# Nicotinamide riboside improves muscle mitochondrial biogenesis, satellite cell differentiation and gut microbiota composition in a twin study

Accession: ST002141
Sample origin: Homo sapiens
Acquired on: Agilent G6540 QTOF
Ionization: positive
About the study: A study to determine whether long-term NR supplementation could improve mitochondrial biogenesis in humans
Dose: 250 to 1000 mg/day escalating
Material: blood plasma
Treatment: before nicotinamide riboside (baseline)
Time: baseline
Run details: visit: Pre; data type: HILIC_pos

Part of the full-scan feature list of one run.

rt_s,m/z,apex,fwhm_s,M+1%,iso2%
31,285.299,1.0e3,9,-,-
31,468.243,7.9e2,6,-,-
32,840.423,1.8e3,4,49,-
32,575.315,1.4e3,3,-,-
32,968.472,1.3e3,2,49,-
32,1070.537,1.3e3,4,70,-
32,487.341,1.2e3,4,-,-
32,838.411,1.1e3,4,-,-
32,580.299,1.0e3,4,-,-
32,1186.589,1.0e3,4,-,-
32,1068.524,1.0e3,2,-,-
32,358.094,7.5e2,5,-,-
32,565.567,7.0e2,4,-,-
32,475.218,2.3e3,2,-,-
32,796.397,2.2e3,5,53,-
32,898.464,2.1e3,4,58,-
32,884.448,1.9e3,4,47,-
32,489.235,1.7e3,2,-,-
32,726.389,1.6e3,2,-,-
32,111.117,1.6e3,4,-,-
32,691.354,1.6e3,2,-,-
32,148.112,1.5e3,10,-,-
32,896.447,1.3e3,4,74,-
32,178.087,1.3e3,2,-,-
32,1200.600,1.2e3,3,-,-
32,883.440,1.2e3,4,-,-
32,128.107,1.0e3,4,-,-
32,668.345,8.7e2,4,-,-
32,378.326,7.6e2,9,-,-
32,1198.588,7.1e2,2,-,-
32,954.470,6.9e2,9,-,-
32,337.142,6.6e2,7,-,-
33,1028.527,2.2e3,3,52,-
33,1014.510,1.9e3,4,46,-
33,926.459,1.8e3,5,48,46
33,970.486,1.8e3,3,-,-
33,321.175,1.7e3,4,-,-
33,123.098,1.4e3,12,-,-
33,1056.524,1.4e3,5,52,-
33,199.135,1.2e3,5,-,-
33,599.253,1.2e3,6,-,-
33,678.332,1.1e3,7,-,-
33,1026.510,1.1e3,3,65,-
33,143.116,1.0e3,7,-,-
33,826.412,9.8e2,8,-,-
33,1330.662,9.5e2,4,-,-
33,1098.536,9.4e2,2,72,-
33,466.234,8.9e2,3,-,-
33,1228.602,8.3e2,2,-,-
33,825.415,7.3e2,4,-,-
33,912.453,7.0e2,5,-,-
33,1143.565,6.3e2,9,-,-
33,862.430,6.2e2,7,-,-
33,890.447,5.3e2,3,-,-
34,530.281,2.0e3,7,-,-
34,400.379,2.0e3,2,-,-
34,152.071,1.9e3,2,-,-
34,607.296,1.8e3,2,-,-
34,642.332,1.7e3,2,-,-
34,1144.573,1.5e3,4,-,-
34,1100.550,1.4e3,3,-,-
34,1158.587,1.3e3,3,62,-
34,856.451,1.2e3,2,-,-
34,170.119,1.2e3,4,-,-
34,239.081,1.1e3,2,-,-
34,129.102,9.9e2,10,-,-
34,1156.571,9.6e2,3,-,-
34,732.370,8.2e2,4,-,-
34,546.451,7.9e2,4,-,-
34,242.222,7.7e2,9,-,-
34,1086.539,7.6e2,4,-,-
34,854.437,7.3e2,5,-,-
34,738.370,6.6e2,4,-,-
34,942.468,6.5e2,3,-,-
34,1272.625,6.2e2,4,-,-
34,868.427,5.8e2,8,-,-
34,202.087,2.1e3,2,-,-
34,162.128,1.8e3,6,-,-
34,986.511,1.1e3,3,-,-
34,183.113,1.1e3,6,-,-
34,346.130,1.0e3,4,-,-
34,1288.649,8.4e2,4,-,-
34,1274.635,8.3e2,4,-,-
34,1230.610,6.5e2,2,-,-
34,156.139,5.2e2,7,-,-
35,478.198,2.3e3,2,-,-
35,192.138,2.0e3,12,-,-
35,842.420,9.1e2,4,-,-
35,681.242,8.3e2,2,-,-
35,97.065,2.2e3,2,-,-
35,1116.574,1.1e3,3,-,-
35,984.497,6.6e2,4,-,-
35,258.280,6.5e2,4,-,-
35,869.438,6.3e2,4,-,-
36,451.426,1.3e3,4,-,-
36,155.118,8.8e2,3,-,-
36,708.402,8.5e2,2,-,-
36,1418.712,7.8e2,2,61,-
36,176.144,6.9e2,6,-,-
36,347.315,6.2e2,7,-,-
36,1114.560,5.7e2,2,-,-
36,553.369,5.3e2,4,-,-
36,125.072,4.9e2,4,-,-
37,213.125,1.2e3,4,-,-
37,316.321,1.0e3,9,-,-
37,181.133,9.3e2,10,-,-
37,351.329,8.1e2,11,-,-
37,337.146,7.5e2,6,-,-
37,999.495,7.2e2,3,69,-
37,998.487,6.7e2,5,-,-
37,137.070,6.0e2,6,-,-
37,181.099,5.2e2,3,-,-
37,1232.610,4.8e2,4,-,-
37,182.190,1.5e3,3,-,-
37,289.293,7.2e2,4,-,-
37,133.076,6.7e2,4,-,-
37,157.133,6.3e2,6,-,-
37,1376.701,6.2e2,2,-,-
37,164.143,6.0e2,8,-,-
37,372.275,5.4e2,4,-,-
37,209.164,5.0e2,7,-,-
38,631.241,2.2e3,2,-,-
38,200.164,1.7e3,3,-,-
38,647.234,1.4e3,5,46,-
38,206.082,1.3e3,6,-,-
38,154.087,8.5e2,2,-,-
38,434.205,7.1e2,4,-,-
38,213.196,5.8e2,4,-,-
38,462.321,5.8e2,6,-,-
38,334.307,5.3e2,2,-,-
38,913.463,4.6e2,3,-,-
38,156.103,2.2e3,3,-,-
38,229.198,1.3e3,3,-,-
38,282.280,1.2e3,4,-,-
38,123.115,8.2e2,3,-,-
38,168.123,6.9e2,7,-,-
38,565.566,6.9e2,6,-,-
38,322.284,6.8e2,5,-,-
38,1044.525,4.3e2,6,-,-
39,902.696,1.8e3,2,-,-
39,226.216,1.4e3,3,-,-
39,900.681,1.2e3,2,-,-
39,904.712,9.1e2,2,-,-
39,746.563,5.0e2,5,-,-
40,300.290,1.8e3,4,-,-
41,440.374,4.5e2,5,-,-
42,1501.139,2.3e3,2,-,-
42,166.063,1.4e3,3,-,-
42,496.339,6.6e2,7,-,-
43,520.334,2.1e3,2,-,-
43,388.255,1.8e3,3,-,-
43,476.307,1.4e3,2,-,-
43,386.326,1.2e3,3,-,-
43,123.055,8.9e2,6,-,-
43,316.213,2.2e3,2,-,-
43,676.493,2.1e3,2,-,-
43,416.317,2.0e3,2,-,-
43,143.117,1.2e3,2,-,-
43,133.085,9.3e2,2,-,-
43,344.229,7.7e2,5,-,-
43,850.594,7.1e2,3,-,-
44,1511.123,2.2e3,4,-,-
44,1366.836,2.1e3,2,-,-
44,583.253,1.5e3,2,-,-
44,738.546,1.5e3,2,-,-
44,300.201,1.5e3,4,-,-
44,89.059,1.2e3,4,-,-
44,1559.146,1.1e3,3,-,-
44,141.138,6.6e2,3,-,-
44,213.148,4.9e2,4,-,-
45,172.134,2.2e3,3,-,-
45,1482.092,1.5e3,2,87,88
45,213.099,1.3e3,6,-,-
45,182.154,9.7e2,4,-,-
45,162.127,7.8e2,15,-,-
45,802.597,2.1e3,4,60,-
45,624.323,2.0e3,2,-,-
45,820.525,1.4e3,10,-,-
45,1551.127,1.3e3,3,-,-
45,622.444,1.0e3,2,-,-
45,719.570,7.8e2,3,-,-
45,856.582,6.0e2,6,-,-
45,672.523,5.5e2,12,-,-
45,176.144,4.7e2,7,-,-
46,123.116,1.7e3,2,-,-
46,1522.097,1.7e3,3,80,-
46,1525.107,1.6e3,2,-,-
46,439.382,1.4e3,43,-,-
46,300.291,1.2e3,4,-,-
46,702.536,1.2e3,5,-,-
46,537.532,1.0e3,5,-,-
46,280.239,5.5e2,5,-,-
46,195.184,5.2e2,9,-,-
46,1498.087,1.3e3,4,79,80
46,441.789,1.2e3,4,-,-
47,738.508,2.3e3,2,49,-
47,164.075,1.5e3,2,-,-
47,322.285,8.0e2,12,-,-
47,109.077,7.8e2,2,-,-
47,239.080,7.5e2,9,-,-
47,795.366,7.4e2,3,-,-
47,821.528,7.4e2,13,-,-
47,145.986,6.1e2,4,-,-
47,848.553,5.7e2,12,-,-
47,378.329,4.9e2,4,-,-
47,882.570,4.5e2,2,-,-
48,168.066,2.3e3,3,-,-
48,139.050,1.9e3,3,-,-
48,226.159,1.7e3,19,-,-
48,341.257,1.2e3,4,-,-
48,337.322,4.6e2,4,-,-
48,308.295,2.0e3,20,-,-
48,257.223,6.4e2,18,-,-
48,650.442,6.0e2,4,-,-
48,665.245,4.4e2,9,-,-
49,244.191,1.8e3,18,-,-
49,384.348,1.6e3,18,-,-
49,722.519,1.0e3,6,55,-
49,720.552,9.2e2,3,-,-
49,846.538,6.5e2,12,-,-
49,178.159,5.6e2,5,-,-
49,714.511,5.1e2,5,-,-
49,762.503,4.8e2,4,-,-
49,515.413,1.7e3,18,-,-
49,425.367,1.1e3,18,-,-
49,175.096,8.0e2,7,-,-
49,749.539,7.5e2,3,-,-
49,378.323,7.2e2,9,-,-
49,186.186,6.3e2,4,-,-
49,157.170,4.9e2,4,-,-
49,199.180,3.8e2,3,-,-
50,86.060,1.8e3,4,-,-
50,532.440,1.6e3,18,-,-
50,257.177,1.0e3,2,-,-
50,168.122,9.8e2,5,-,-
50,128.071,9.0e2,4,-,-
50,386.290,8.3e2,4,-,-
50,111.091,4.5e2,29,-,-
51,338.234,2.3e3,4,-,-
51,146.061,1.7e3,4,-,-
51,716.347,9.1e2,4,-,-
51,470.384,7.4e2,5,-,-
51,369.345,4.9e2,4,-,-
51,251.155,4.7e2,11,-,-
51,408.331,4.1e2,4,-,-
51,682.362,2.3e3,4,45,-
51,249.135,1.3e3,2,-,-
51,718.543,9.4e2,5,-,-
51,213.144,6.6e2,7,-,-
51,422.344,6.6e2,3,-,-
51,340.350,6.4e2,15,-,-
51,229.198,6.3e2,23,-,-
51,347.311,5.0e2,3,-,-
51,290.288,4.7e2,6,-,-
52,288.290,1.7e3,11,-,-
52,399.359,1.6e3,4,-,-
52,240.145,1.3e3,2,-,-
52,428.383,7.4e2,6,-,-
52,541.449,7.2e2,24,-,-
52,372.274,7.1e2,6,-,-
52,385.350,7.0e2,16,-,-
52,720.343,6.1e2,4,-,-
52,155.118,5.6e2,16,-,-
52,131.162,5.4e2,16,-,-
52,137.115,5.2e2,7,-,-
52,680.516,4.8e2,8,-,-
52,90.935,4.4e2,10,-,-
52,410.354,4.3e2,4,-,-
52,177.061,3.9e2,7,-,-
52,175.054,2.3e3,2,-,-
52,138.092,2.3e3,3,-,-
52,466.351,7.9e2,3,-,-
52,707.493,6.2e2,6,71,-
52,538.539,4.9e2,3,-,-
53,226.180,1.4e3,16,-,-
53,458.346,8.7e2,4,-,-
53,584.262,8.0e2,13,-,-
53,1358.825,7.7e2,2,-,-
53,363.310,7.7e2,17,-,-
53,462.318,5.8e2,9,-,-
53,224.177,4.9e2,3,-,-
54,299.141,1.6e3,4,-,-
54,227.176,1.6e3,10,-,-
54,444.368,1.5e3,3,-,-
54,102.091,1.3e3,2,-,-
54,600.255,1.1e3,6,-,-
54,287.235,1.0e3,4,-,-
54,210.160,8.1e2,13,-,-
54,242.222,7.8e2,15,-,-
54,533.443,6.8e2,11,-,-
54,358.258,1.2e3,5,30,-
54,157.138,1.0e3,6,-,-
54,145.985,8.9e2,4,-,-
54,285.298,8.5e2,14,-,-
54,234.222,6.5e2,10,-,-
54,484.408,5.5e2,10,-,-
54,193.143,5.5e2,4,-,-
54,251.185,5.3e2,11,-,-
54,498.400,5.0e2,9,-,-
54,430.364,3.9e2,9,-,-
55,456.332,1.9e3,2,-,-
55,738.355,1.7e3,4,36,-
55,833.651,9.9e2,5,-,-
55,378.195,8.6e2,4,-,-
55,804.604,8.0e2,6,-,-
55,835.664,7.7e2,4,-,-
55,280.239,6.9e2,5,-,-
55,134.080,6.7e2,3,-,-
55,325.201,4.7e2,11,-,-
55,137.070,4.3e2,6,-,-
55,747.607,4.1e2,7,-,-
56,492.342,1.6e3,2,-,-
56,805.620,1.6e3,4,-,-
56,139.124,1.5e3,12,-,-
56,755.360,1.3e3,4,-,-
56,129.102,1.1e3,12,-,-
56,311.315,1.1e3,34,-,-
56,470.288,1.1e3,2,-,-
56,333.300,8.8e2,20,-,-
56,391.341,8.1e2,23,-,-
56,351.331,7.7e2,18,-,-
56,803.606,7.3e2,4,-,-
56,321.218,6.9e2,4,-,-
56,214.181,6.6e2,12,-,-
56,59.060,6.5e2,4,-,-
56,793.602,6.3e2,3,-,-
56,710.207,5.8e2,16,-,-
56,740.363,5.6e2,4,-,-
56,200.165,4.0e2,4,-,-
56,301.119,1.5e3,17,33,-
56,114.055,1.1e3,10,-,-
56,172.097,1.1e3,5,-,-
56,773.648,9.4e2,7,-,-
56,243.135,9.4e2,15,-,-
56,565.565,6.4e2,16,-,-
56,855.694,4.9e2,2,-,-
56,182.985,4.8e2,7,-,-
56,831.636,4.3e2,4,-,-
56,629.502,3.9e2,7,-,-
57,781.619,2.0e3,4,-,-
57,769.596,7.9e2,4,-,-
57,185.092,5.8e2,7,-,-
57,828.678,5.7e2,4,-,-
57,672.522,5.4e2,3,-,-
57,133.077,5.2e2,10,-,-
57,211.144,4.7e2,6,-,-
57,778.592,4.5e2,5,-,-
57,105.954,1.6e3,18,-,-
57,771.637,1.6e3,4,59,-
57,779.606,1.2e3,6,-,-
57,312.156,9.7e2,10,-,-
57,430.318,9.4e2,2,-,-
57,795.616,7.7e2,4,-,-
57,450.321,7.5e2,4,-,-
57,142.097,7.1e2,9,-,-
57,365.344,5.9e2,10,-,-
57,313.214,4.6e2,5,-,-
57,206.190,4.5e2,8,-,-
57,141.102,4.4e2,11,-,-
58,192.139,2.2e3,17,-,-
58,412.304,2.1e3,4,29,-
58,116.107,2.0e3,2,-,-
58,537.536,1.4e3,17,-,-
58,372.274,6.6e2,5,-,-
58,364.143,6.3e2,9,-,-
58,237.234,4.6e2,5,-,-
58,533.443,4.4e2,4,-,-
58,347.318,4.4e2,7,-,-
59,451.165,2.0e3,4,30,-
59,428.337,1.3e3,17,39,-
59,391.284,7.9e2,6,-,-
59,742.579,7.4e2,3,-,-
59,772.587,7.2e2,4,-,-
59,122.054,6.3e2,16,-,-
59,801.664,6.2e2,4,-,-
59,346.133,6.0e2,8,-,-
59,601.470,5.2e2,34,-,-
59,243.207,5.2e2,17,-,-
59,380.337,2.2e3,20,-,-
59,336.323,1.4e3,11,-,-
59,337.143,1.0e3,13,-,-
59,744.592,8.6e2,7,-,-
59,378.325,7.7e2,6,-,-
59,440.382,5.4e2,10,-,-
60,753.591,1.5e3,4,49,-
60,751.573,1.5e3,4,34,-
60,743.602,1.4e3,5,-,-
60,745.618,1.1e3,5,-,-
60,116.071,9.0e2,4,-,-
60,338.145,5.3e2,4,-,-
60,168.138,4.4e2,4,-,-
60,289.292,4.4e2,7,-,-
60,240.232,2.1e3,4,-,-
60,432.311,1.4e3,4,-,-
60,678.565,9.5e2,4,-,-
60,100.112,6.5e2,3,-,-
60,688.523,5.6e2,12,-,-
60,713.555,5.4e2,4,-,-
60,366.371,5.3e2,10,-,-
60,224.129,3.8e2,2,-,-
